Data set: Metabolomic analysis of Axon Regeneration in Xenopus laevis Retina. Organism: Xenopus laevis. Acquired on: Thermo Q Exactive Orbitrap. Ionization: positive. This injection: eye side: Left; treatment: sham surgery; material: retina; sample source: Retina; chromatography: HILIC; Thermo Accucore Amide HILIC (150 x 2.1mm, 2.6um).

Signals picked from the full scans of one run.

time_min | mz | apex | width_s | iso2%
2.23 | 615.3247 | 2.8e5 | 4 | -
2.23 | 598.3413 | 2.8e5 | 5 | -
2.23 | 393.2846 | 2.8e5 | 3 | -
2.23 | 153.1383 | 2.7e5 | 3 | -
2.23 | 374.3405 | 2.7e5 | 4 | -
2.23 | 742.4475 | 2.7e5 | 4 | -
2.23 | 571.2987 | 2.7e5 | 4 | -
2.23 | 541.2601 | 2.7e5 | 3 | -
2.23 | 251.1846 | 2.6e5 | 3 | -
2.23 | 272.2938 | 2.5e5 | 3 | -
2.23 | 371.0911 | 2.5e5 | 3 | -
2.23 | 308.2421 | 2.5e5 | 4 | -
2.23 | 340.3200 | 2.5e5 | 3 | -
2.23 | 460.2677 | 2.5e5 | 3 | -
2.23 | 729.4157 | 2.5e5 | 5 | -
2.23 | 233.0780 | 2.5e5 | 3 | -
2.23 | 468.3878 | 2.4e5 | 4 | -
2.23 | 366.2909 | 2.4e5 | 4 | -
2.23 | 752.5125 | 2.4e5 | 4 | -
2.23 | 368.3511 | 2.3e5 | 3 | -
2.23 | 268.2109 | 2.3e5 | 4 | -
2.23 | 400.3043 | 2.3e5 | 3 | -
2.23 | 182.1899 | 2.2e5 | 4 | -
2.23 | 160.1328 | 2.2e5 | 3 | -
2.23 | 614.4814 | 2.2e5 | 4 | -
2.23 | 299.3049 | 2.2e5 | 4 | -
2.23 | 521.3343 | 2.2e5 | 4 | -
2.23 | 512.4139 | 2.2e5 | 4 | -
2.23 | 438.3774 | 2.2e5 | 4 | -
2.23 | 326.2525 | 2.2e5 | 4 | -
2.23 | 465.2597 | 2.1e5 | 5 | -
2.23 | 348.3248 | 2.1e5 | 3 | -
2.23 | 786.4737 | 2.1e5 | 4 | -
2.23 | 525.2864 | 2.1e5 | 4 | -
2.23 | 91.0544 | 2.0e5 | 4 | -
2.23 | 789.3037 | 2.0e5 | 6 | -
2.23 | 388.3924 | 2.0e5 | 4 | -
2.23 | 338.2597 | 2.0e5 | 3 | -
2.23 | 330.2263 | 2.0e5 | 4 | -
2.23 | 212.1487 | 2.0e5 | 3 | -
2.23 | 87.7006 | 2.0e5 | 6 | -
2.23 | 215.1249 | 1.9e5 | 3 | -
2.23 | 271.2736 | 1.9e5 | 3 | -
2.23 | 312.3614 | 1.9e5 | 3 | -
2.23 | 495.0887 | 1.9e5 | 4 | -
2.23 | 462.2403 | 1.9e5 | 3 | -
2.23 | 424.3621 | 1.8e5 | 4 | -
2.23 | 239.1482 | 1.8e5 | 3 | -
2.23 | 585.2865 | 1.8e5 | 4 | -
2.23 | 380.3358 | 1.8e5 | 4 | -
2.23 | 130.1588 | 1.7e5 | 3 | -
2.23 | 330.3145 | 1.7e5 | 3 | -
2.23 | 387.0859 | 1.7e5 | 3 | -
2.23 | 443.3328 | 1.7e5 | 3 | -
2.23 | 499.2205 | 1.7e5 | 3 | -
2.23 | 405.2599 | 1.6e5 | 3 | -
2.23 | 629.3122 | 1.6e5 | 3 | -
2.23 | 127.1228 | 1.6e5 | 3 | -
2.23 | 483.2468 | 1.6e5 | 3 | -
2.23 | 659.3503 | 1.6e5 | 4 | -
2.23 | 81.9883 | 1.6e5 | 5 | -
2.23 | 529.2702 | 1.6e5 | 4 | -
2.23 | 454.3723 | 1.6e5 | 4 | -
2.23 | 429.3173 | 1.6e5 | 4 | -
2.23 | 372.2580 | 1.6e5 | 4 | -
2.23 | 405.0518 | 1.6e5 | 3 | -
2.23 | 482.4031 | 1.6e5 | 4 | -
2.23 | 657.3956 | 1.5e5 | 4 | -
2.23 | 101.1075 | 1.5e5 | 5 | -
2.23 | 244.1900 | 1.5e5 | 3 | -
2.23 | 91.0536 | 1.5e5 | 4 | -
2.23 | 321.2915 | 1.5e5 | 5 | -
2.23 | 150.1274 | 1.5e5 | 5 | -
2.23 | 155.1539 | 1.4e5 | 3 | -
2.23 | 389.2496 | 1.4e5 | 5 | -
2.23 | 242.2470 | 1.4e5 | 3 | -
2.23 | 625.3902 | 1.4e5 | 4 | -
2.23 | 114.1278 | 1.4e5 | 4 | -
2.23 | 254.2834 | 1.4e5 | 3 | -
2.23 | 349.3280 | 1.4e5 | 6 | -
2.23 | 485.2439 | 1.4e5 | 7 | -
2.23 | 773.4426 | 1.4e5 | 5 | -
2.23 | 703.3773 | 1.4e5 | 4 | -
2.23 | 362.3042 | 1.4e5 | 7 | -
2.23 | 136.1118 | 1.3e5 | 7 | -
2.23 | 87.6973 | 1.3e5 | 9 | -
2.23 | 119.0853 | 1.3e5 | 4 | -
2.23 | 556.4400 | 1.3e5 | 4 | -
2.23 | 796.5383 | 1.3e5 | 4 | -
2.23 | 296.2422 | 1.3e5 | 4 | -
2.23 | 146.9799 | 1.3e5 | 5 | -
2.23 | 744.4433 | 1.3e5 | 6 | -
2.23 | 391.1920 | 1.3e5 | 4 | -
2.23 | 425.2857 | 1.3e5 | 5 | -
2.23 | 487.3591 | 1.3e5 | 3 | -
2.33 | 155.1441 | 1.3e6 | 6 | -
2.33 | 553.3118 | 1.3e6 | 4 | -
2.33 | 453.2082 | 1.3e6 | 6 | -
2.33 | 144.9818 | 1.3e6 | 7 | -
2.33 | 354.1474 | 1.2e6 | 7 | -
2.33 | 312.2886 | 1.2e6 | 7 | -
2.33 | 641.3640 | 1.2e6 | 6 | -
2.33 | 597.3379 | 1.2e6 | 6 | -
2.33 | 277.1040 | 1.1e6 | 4 | -
2.33 | 631.2988 | 1.1e6 | 6 | 41
2.33 | 119.1178 | 1.1e6 | 7 | -
2.33 | 116.1070 | 1.1e6 | 6 | -
2.33 | 342.3355 | 1.1e6 | 6 | -
2.33 | 242.2834 | 1.1e6 | 7 | -
2.33 | 256.2626 | 1.1e6 | 7 | -
2.33 | 587.2729 | 1.0e6 | 6 | 45
2.33 | 160.1328 | 1.0e6 | 6 | -
2.33 | 296.2938 | 1.0e6 | 6 | -
2.33 | 313.3202 | 9.9e5 | 7 | -
2.33 | 75.1003 | 9.9e5 | 7 | -
2.33 | 537.3381 | 9.7e5 | 7 | -
2.33 | 285.2892 | 9.6e5 | 7 | -
2.33 | 371.0910 | 9.2e5 | 6 | -
2.33 | 119.0853 | 9.0e5 | 4 | -
2.33 | 675.3248 | 9.0e5 | 4 | -
2.33 | 271.2736 | 8.9e5 | 6 | -
2.33 | 497.2342 | 8.8e5 | 6 | -
2.33 | 69.0453 | 8.7e5 | 6 | -
2.33 | 388.3923 | 8.3e5 | 6 | -
2.33 | 338.2597 | 8.2e5 | 7 | -
2.33 | 509.2860 | 8.1e5 | 7 | -
2.33 | 319.2944 | 8.1e5 | 7 | -
2.33 | 685.3902 | 8.1e5 | 7 | -
2.33 | 81.0452 | 8.0e5 | 7 | -
2.33 | 414.3352 | 7.8e5 | 6 | -
2.33 | 543.2468 | 7.7e5 | 7 | 36
2.33 | 153.1382 | 7.7e5 | 7 | -
2.33 | 123.0790 | 7.6e5 | 7 | -
2.33 | 483.2468 | 7.4e5 | 6 | 33
2.33 | 655.3993 | 7.3e5 | 7 | -
2.33 | 368.3509 | 7.3e5 | 6 | -
2.33 | 581.3639 | 7.1e5 | 6 | -
2.33 | 95.0606 | 7.1e5 | 7 | -
2.33 | 541.2602 | 6.9e5 | 6 | -
2.33 | 121.9743 | 6.8e5 | 6 | -
2.33 | 87.0920 | 6.8e5 | 6 | -
2.33 | 90.9769 | 6.8e5 | 6 | -
2.33 | 571.2989 | 6.7e5 | 7 | -
2.33 | 526.4297 | 6.7e5 | 7 | -
2.33 | 299.3050 | 6.7e5 | 7 | -
2.33 | 301.0742 | 6.6e5 | 6 | -
2.33 | 302.2833 | 6.6e5 | 6 | -
2.33 | 239.1481 | 6.6e5 | 7 | -
2.33 | 719.3510 | 6.4e5 | 6 | -
2.33 | 244.1900 | 6.4e5 | 7 | -
2.33 | 146.9799 | 6.2e5 | 6 | -
2.33 | 325.1534 | 6.2e5 | 7 | -
2.33 | 106.0458 | 6.2e5 | 7 | -
2.33 | 482.4036 | 6.1e5 | 6 | -
2.33 | 127.1228 | 6.0e5 | 7 | -
2.33 | 330.2262 | 5.5e5 | 7 | -
2.33 | 525.2867 | 5.4e5 | 7 | -
2.33 | 340.3200 | 4.9e5 | 6 | -
2.33 | 158.1536 | 4.8e5 | 6 | -
2.33 | 499.2206 | 4.7e5 | 6 | -
2.33 | 729.4159 | 4.5e5 | 6 | -
2.33 | 516.3879 | 4.5e5 | 7 | -
2.33 | 468.3880 | 4.5e5 | 7 | -
2.33 | 319.2814 | 4.5e5 | 6 | -
2.33 | 763.3767 | 4.5e5 | 6 | -
2.33 | 465.2597 | 4.5e5 | 6 | -
2.33 | 394.3514 | 4.4e5 | 6 | -
2.33 | 129.1384 | 4.4e5 | 7 | -
2.33 | 443.3328 | 4.3e5 | 7 | -
2.33 | 252.1433 | 4.3e5 | 6 | -
2.33 | 438.3774 | 4.1e5 | 7 | -
2.33 | 172.9793 | 4.0e5 | 6 | -
2.33 | 272.2938 | 4.0e5 | 7 | -
2.33 | 101.1075 | 3.9e5 | 7 | -
2.33 | 202.1796 | 3.9e5 | 4 | -
2.33 | 193.1808 | 3.9e5 | 6 | -
2.33 | 229.2713 | 3.9e5 | 9 | -
2.33 | 139.0499 | 3.8e5 | 8 | -
2.33 | 328.3197 | 3.7e5 | 7 | -
2.33 | 614.4817 | 3.6e5 | 7 | -
2.33 | 434.2654 | 3.6e5 | 6 | -
2.33 | 700.4182 | 3.6e5 | 7 | -
2.33 | 277.0769 | 3.5e5 | 9 | -
2.33 | 287.3401 | 3.5e5 | 6 | -
2.33 | 179.0632 | 3.5e5 | 9 | -
2.33 | 439.2207 | 3.4e5 | 7 | -
2.33 | 449.3472 | 3.4e5 | 7 | -
2.33 | 677.3216 | 3.4e5 | 7 | -
2.33 | 398.2401 | 3.4e5 | 6 | -
2.33 | 415.3017 | 3.2e5 | 7 | -
2.33 | 629.3122 | 3.2e5 | 7 | -
2.33 | 669.4161 | 3.2e5 | 7 | -
2.33 | 278.1167 | 3.2e5 | 7 | -
2.33 | 358.2576 | 3.2e5 | 6 | -
2.33 | 141.1018 | 3.1e5 | 5 | -
2.33 | 459.3274 | 3.1e5 | 6 | -
2.33 | 316.3200 | 3.1e5 | 7 | -
2.33 | 460.3100 | 3.1e5 | 7 | -
2.33 | 105.1041 | 3.1e5 | 7 | -
2.33 | 172.1691 | 3.1e5 | 8 | -
2.33 | 473.3432 | 3.1e5 | 6 | -
2.33 | 240.9663 | 3.1e5 | 6 | -
2.33 | 81.9883 | 3.1e5 | 7 | -
2.33 | 150.1274 | 3.1e5 | 6 | -
2.33 | 600.4660 | 3.0e5 | 6 | -
2.33 | 340.2566 | 3.0e5 | 8 | -
2.33 | 280.2990 | 3.0e5 | 8 | -
2.33 | 773.4424 | 3.0e5 | 6 | -
2.33 | 108.0809 | 3.0e5 | 6 | -
2.33 | 144.1379 | 3.0e5 | 6 | -
2.33 | 334.2861 | 3.0e5 | 9 | -
2.33 | 367.2942 | 3.0e5 | 9 | -
2.33 | 484.3827 | 2.9e5 | 7 | -
2.33 | 462.2404 | 2.8e5 | 6 | -
2.33 | 276.2679 | 2.8e5 | 6 | -
2.33 | 389.2495 | 2.8e5 | 6 | -
2.33 | 226.9509 | 2.7e5 | 5 | -
2.33 | 550.3490 | 2.7e5 | 8 | -
2.33 | 394.2115 | 2.7e5 | 6 | -
2.33 | 332.2704 | 2.7e5 | 6 | -
2.33 | 158.9637 | 2.7e5 | 7 | -
2.33 | 254.2833 | 2.7e5 | 6 | -
2.33 | 653.4127 | 2.7e5 | 5 | -
2.33 | 401.2861 | 2.7e5 | 6 | -
2.33 | 315.3076 | 2.6e5 | 5 | -
2.33 | 172.1327 | 2.6e5 | 8 | -
2.33 | 830.4994 | 2.6e5 | 6 | -
2.33 | 106.0652 | 2.6e5 | 9 | -
2.33 | 258.3056 | 2.6e5 | 6 | -
2.33 | 479.0941 | 2.6e5 | 8 | -
2.33 | 94.0654 | 2.5e5 | 7 | -
2.33 | 635.4108 | 2.5e5 | 6 | -
2.33 | 321.2915 | 2.4e5 | 7 | -
2.33 | 807.4022 | 2.4e5 | 7 | -
2.33 | 560.4138 | 2.4e5 | 4 | -
2.33 | 410.1853 | 2.3e5 | 8 | -
2.33 | 165.1382 | 2.2e5 | 6 | -
2.33 | 753.5162 | 2.2e5 | 7 | -
2.33 | 673.3384 | 2.2e5 | 10 | -
2.33 | 340.3563 | 2.2e5 | 7 | -
2.33 | 335.3398 | 2.1e5 | 6 | -
2.33 | 626.3935 | 2.1e5 | 6 | -
2.33 | 528.4088 | 2.1e5 | 7 | -
2.33 | 242.2470 | 2.0e5 | 6 | -
2.33 | 531.3847 | 1.9e5 | 7 | -
2.33 | 163.0004 | 1.9e5 | 7 | -
2.33 | 386.2371 | 1.8e5 | 6 | -
2.33 | 573.2955 | 1.7e5 | 7 | -
2.35 | 789.3185 | 2.4e5 | 7 | -
2.35 | 87.6987 | 1.8e5 | 8 | -
2.35 | 87.6996 | 1.6e5 | 8 | -
2.37 | 320.2937 | 8.8e5 | 7 | -
2.37 | 258.2783 | 7.1e5 | 7 | -
2.37 | 405.2598 | 4.5e5 | 7 | -
2.38 | 215.1248 | 1.2e6 | 7 | -
2.38 | 366.2910 | 1.2e6 | 4 | -
2.38 | 313.1975 | 1.2e6 | 7 | -
2.38 | 652.4094 | 1.2e6 | 4 | -
2.38 | 478.2916 | 1.2e6 | 7 | 29
2.38 | 285.3272 | 1.2e6 | 4 | -
2.38 | 195.1222 | 1.1e6 | 7 | -
2.38 | 608.3832 | 1.1e6 | 7 | -
2.38 | 437.2342 | 1.1e6 | 7 | -
2.38 | 91.0544 | 1.1e6 | 7 | -
2.38 | 449.2860 | 1.0e6 | 4 | -
2.38 | 742.4482 | 1.0e6 | 4 | 25
2.38 | 359.2214 | 1.0e6 | 7 | -
2.38 | 100.1123 | 9.8e5 | 7 | -
2.38 | 173.0780 | 9.6e5 | 6 | -
2.38 | 195.1487 | 9.6e5 | 7 | -
2.38 | 270.3146 | 9.1e5 | 6 | -
2.38 | 251.1845 | 9.1e5 | 7 | -
2.38 | 362.2467 | 9.0e5 | 4 | -
2.38 | 268.2109 | 9.0e5 | 7 | -
2.38 | 342.1006 | 8.8e5 | 7 | -
2.38 | 264.0914 | 8.7e5 | 7 | -
2.38 | 460.2677 | 8.5e5 | 6 | -
2.38 | 234.2039 | 8.4e5 | 7 | -
2.38 | 481.2604 | 8.0e5 | 7 | -
2.38 | 312.3614 | 7.8e5 | 6 | -
2.38 | 387.0859 | 7.8e5 | 6 | -
2.38 | 372.2579 | 7.8e5 | 7 | -
2.38 | 421.3159 | 7.4e5 | 7 | -
2.38 | 296.2423 | 7.3e5 | 6 | -
2.38 | 330.3143 | 7.2e5 | 7 | -
2.38 | 483.1640 | 7.2e5 | 7 | -
2.38 | 615.3249 | 7.1e5 | 7 | -
2.38 | 272.2576 | 7.0e5 | 6 | -
2.38 | 625.3902 | 6.9e5 | 6 | -
2.38 | 114.1277 | 6.9e5 | 7 | -
2.38 | 393.2848 | 6.8e5 | 7 | -
2.38 | 696.4357 | 6.8e5 | 7 | -
2.38 | 233.0779 | 6.7e5 | 7 | -
2.38 | 327.3804 | 6.7e5 | 7 | -
2.38 | 752.5131 | 6.6e5 | 7 | -
2.38 | 786.4740 | 6.6e5 | 6 | -
2.38 | 148.0964 | 6.5e5 | 7 | -
2.38 | 405.0521 | 6.5e5 | 6 | -
2.38 | 454.3724 | 6.2e5 | 6 | -
2.38 | 472.3618 | 6.2e5 | 7 | -
2.38 | 306.1594 | 6.0e5 | 7 | -
2.38 | 599.3883 | 5.9e5 | 6 | -
2.38 | 336.2731 | 5.8e5 | 5 | -
2.38 | 123.0552 | 5.8e5 | 6 | -
2.38 | 656.3920 | 5.5e5 | 7 | -
2.38 | 416.2840 | 5.5e5 | 6 | -
2.38 | 71.0820 | 5.5e5 | 7 | -
2.38 | 495.0888 | 5.4e5 | 7 | -
2.38 | 569.3129 | 5.3e5 | 6 | -
2.38 | 354.4082 | 5.3e5 | 8 | -
2.38 | 659.3512 | 5.3e5 | 6 | -
2.38 | 228.2315 | 5.1e5 | 7 | -
2.38 | 498.3984 | 5.0e5 | 6 | -
2.38 | 173.1069 | 5.0e5 | 7 | -
2.38 | 400.3046 | 5.0e5 | 7 | -
2.38 | 368.2880 | 4.9e5 | 6 | -
2.38 | 512.4140 | 4.9e5 | 7 | -
2.38 | 140.0679 | 4.8e5 | 7 | -
2.38 | 556.4402 | 4.7e5 | 7 | -
2.38 | 340.3926 | 4.7e5 | 4 | -
2.38 | 430.2423 | 4.6e5 | 7 | -
2.38 | 188.1640 | 4.6e5 | 8 | -
2.38 | 429.3173 | 4.6e5 | 6 | -
2.38 | 166.0719 | 4.6e5 | 7 | -
2.38 | 796.5391 | 4.5e5 | 6 | -
2.38 | 585.2867 | 4.5e5 | 7 | -
2.38 | 570.4555 | 4.3e5 | 7 | -
2.38 | 410.3461 | 4.3e5 | 6 | -
2.38 | 155.1175 | 4.3e5 | 7 | -
2.38 | 121.0161 | 4.1e5 | 7 | -
2.38 | 506.3230 | 4.1e5 | 7 | -
2.38 | 676.3281 | 4.0e5 | 7 | -
2.38 | 156.0417 | 4.0e5 | 7 | -
2.38 | 104.1090 | 4.0e5 | 6 | -
2.38 | 487.3587 | 3.9e5 | 7 | -
2.38 | 250.2007 | 3.9e5 | 7 | -
2.38 | 155.1538 | 3.9e5 | 7 | -
2.38 | 283.1742 | 3.8e5 | 8 | -
2.38 | 391.1924 | 3.8e5 | 5 | -
2.38 | 298.1852 | 3.8e5 | 8 | -
2.38 | 262.1334 | 3.8e5 | 7 | -
2.38 | 613.3387 | 3.8e5 | 6 | -
2.38 | 255.1559 | 3.7e5 | 7 | -
2.38 | 174.1484 | 3.7e5 | 8 | -
2.38 | 230.2471 | 3.6e5 | 6 | -
2.38 | 547.3588 | 3.6e5 | 7 | -
2.38 | 462.2965 | 3.6e5 | 8 | -
2.38 | 91.0535 | 3.6e5 | 7 | -
2.38 | 429.3714 | 3.6e5 | 8 | -
2.38 | 440.3568 | 3.5e5 | 7 | -
2.38 | 425.2860 | 3.5e5 | 6 | -
2.38 | 289.1402 | 3.5e5 | 7 | -
2.38 | 193.1331 | 3.5e5 | 8 | -
2.38 | 453.1657 | 3.4e5 | 9 | -
2.38 | 326.2526 | 3.4e5 | 7 | -
2.38 | 396.3306 | 3.4e5 | 7 | -
2.38 | 342.2110 | 3.3e5 | 5 | -
2.38 | 362.3041 | 3.3e5 | 8 | -
2.38 | 222.1694 | 3.2e5 | 7 | -
2.38 | 536.3634 | 3.1e5 | 8 | -
2.38 | 703.3767 | 3.1e5 | 6 | -
2.38 | 428.3358 | 3.1e5 | 7 | -
2.38 | 114.0662 | 3.0e5 | 7 | -
2.38 | 511.0838 | 3.0e5 | 8 | -
2.38 | 116.1433 | 3.0e5 | 6 | -
2.38 | 97.0763 | 2.9e5 | 7 | -
2.38 | 115.1230 | 2.9e5 | 7 | -
2.38 | 214.2159 | 2.8e5 | 7 | -
2.38 | 538.3415 | 2.8e5 | 7 | -
2.38 | 265.0840 | 2.8e5 | 6 | -
2.38 | 542.4243 | 2.8e5 | 7 | -
2.38 | 507.3267 | 2.8e5 | 5 | -
2.38 | 424.3617 | 2.8e5 | 7 | -
2.38 | 374.2612 | 2.8e5 | 4 | -
2.38 | 111.0553 | 2.8e5 | 7 | -
2.38 | 380.3358 | 2.8e5 | 5 | -
2.38 | 503.3327 | 2.7e5 | 7 | -
2.38 | 210.1331 | 2.6e5 | 7 | -
2.38 | 586.4504 | 2.6e5 | 6 | -
2.38 | 372.0943 | 2.6e5 | 9 | -
2.38 | 557.1774 | 2.6e5 | 10 | -
2.38 | 295.0874 | 2.5e5 | 8 | -
2.38 | 399.3068 | 2.5e5 | 10 | -
2.38 | 519.3278 | 2.5e5 | 5 | -
2.38 | 590.4241 | 2.5e5 | 9 | -
2.38 | 286.3094 | 2.5e5 | 6 | -
2.38 | 474.2896 | 2.3e5 | 8 | -
2.38 | 717.3641 | 2.1e5 | 6 | -
2.38 | 297.2973 | 2.1e5 | 5 | -
2.38 | 212.2003 | 2.1e5 | 8 | -
2.38 | 702.5341 | 2.0e5 | 6 | -
2.38 | 87.6973 | 1.9e5 | 6 | -
2.38 | 546.3980 | 1.9e5 | 6 | -
2.38 | 441.1753 | 1.9e5 | 6 | -
2.58 | 326.3771 | 1.1e6 | 3 | -
2.58 | 132.1017 | 1.1e6 | 4 | -
2.58 | 95.0607 | 1.0e6 | 4 | -
2.58 | 352.1814 | 1.0e6 | 3 | -
2.58 | 349.1822 | 9.6e5 | 4 | -
2.58 | 118.0863 | 8.9e5 | 3 | -
